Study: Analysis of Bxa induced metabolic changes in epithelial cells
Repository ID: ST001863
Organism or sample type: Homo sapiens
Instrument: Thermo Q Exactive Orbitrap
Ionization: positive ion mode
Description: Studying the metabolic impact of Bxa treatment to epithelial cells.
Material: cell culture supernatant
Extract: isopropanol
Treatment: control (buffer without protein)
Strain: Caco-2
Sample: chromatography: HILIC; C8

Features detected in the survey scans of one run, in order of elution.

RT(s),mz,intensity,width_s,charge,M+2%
302,203.081,1.0e5,3,-,-
302,663.454,2.8e4,33,-,-
303,604.354,2.3e4,11,1,-
303,353.117,5.0e4,14,1,-
303,223.081,2.5e4,14,-,-
303,352.064,2.0e4,5,1,-
303,483.409,2.0e4,49,-,-
304,363.101,3.4e4,9,-,-
304,397.107,2.4e4,9,-,-
305,471.131,2.2e4,3,-,-
305,466.176,1.5e5,3,1,-
305,449.149,4.7e4,3,1,-
305,391.102,2.3e4,17,-,-
305,153.060,2.0e4,5,-,-
306,268.104,1.1e5,7,1,-
306,320.097,6.3e4,6,1,-
306,419.068,2.0e4,7,-,-
307,136.062,5.1e4,6,-,-
307,209.102,2.6e4,14,-,-
308,184.060,2.7e4,23,-,-
308,483.377,8.7e4,4,2,-
308,264.077,3.4e4,11,-,-
308,260.074,3.3e4,13,-,-
308,496.421,2.7e4,41,-,-
308,447.120,2.5e4,8,1,-
308,426.325,1.9e4,10,-,-
308,425.138,1.4e5,9,1,4
308,147.076,2.5e4,25,-,-
310,250.988,9.6e4,32,-,-
310,419.317,2.2e4,9,-,-
311,166.072,1.5e5,6,-,-
311,548.504,4.4e4,26,-,-
311,305.157,4.1e4,7,-,-
311,328.233,3.4e4,6,-,-
311,468.390,3.3e4,48,-,-
311,556.442,3.0e4,48,-,-
311,540.447,2.7e4,50,-,-
311,537.152,2.5e4,11,-,-
311,438.379,5.3e4,50,-,-
311,394.353,2.1e4,43,-,-
311,436.227,2.1e4,3,1,-
312,257.075,2.0e5,8,1,-
312,260.113,3.2e4,6,-,-
312,280.150,3.1e4,7,-,-
312,374.171,7.1e4,28,-,-
312,469.361,3.1e4,4,2,-
313,100.076,4.6e4,46,-,-
313,458.322,3.3e4,4,2,-
313,680.481,2.3e4,33,-,-
314,307.027,2.4e4,19,-,-
314,107.070,2.0e4,54,-,-
314,384.115,1.0e5,9,-,-
314,368.095,6.1e4,3,1,-
314,228.069,2.1e4,60,-,-
314,462.354,2.0e4,5,2,-
315,391.285,2.9e4,58,-,-
315,198.076,2.2e4,22,-,-
315,228.196,1.6e5,38,-,-
315,233.063,7.3e4,10,-,-
315,576.535,7.1e4,17,-,-
315,244.191,4.0e4,36,-,-
315,273.254,2.6e4,29,-,-
315,709.515,2.1e4,21,-,-
315,123.080,2.1e4,42,-,-
315,318.191,2.1e4,31,-,-
315,396.153,2.0e4,11,-,-
316,466.317,4.1e4,6,1,-
317,159.969,1.4e5,2,-,-
317,131.930,1.2e5,2,-,-
317,174.953,9.4e4,2,-,-
317,287.889,7.5e4,2,-,-
317,98.512,5.7e4,1,-,-
317,154.990,5.6e4,1,-,-
317,139.963,4.5e4,1,-,-
317,139.988,4.4e4,1,-,-
317,97.969,4.2e4,1,-,-
317,149.940,3.7e4,2,-,-
317,133.927,3.6e4,2,-,-
317,138.995,3.3e4,1,-,-
317,174.957,2.5e4,2,-,-
317,140.962,2.4e4,2,-,-
317,213.960,2.2e4,7,-,-
317,402.270,8.7e4,7,1,-
317,226.180,3.5e4,29,-,-
317,455.346,2.8e4,4,2,-
318,257.113,1.8e5,6,1,-
318,338.212,5.8e4,3,1,-
318,271.093,4.5e4,6,-,-
318,212.103,2.0e4,7,-,-
319,505.390,1.3e5,3,2,-
319,550.629,1.4e5,4,1,9
319,399.251,8.1e4,44,1,-
319,281.096,7.5e4,7,1,-
319,448.338,5.9e4,7,2,-
319,718.422,3.2e4,5,1,-
319,227.175,2.8e4,5,-,-
320,125.071,2.4e4,28,-,-
320,265.004,2.4e4,46,-,-
320,80.948,1.9e4,21,-,-
320,371.316,4.8e4,64,-,-
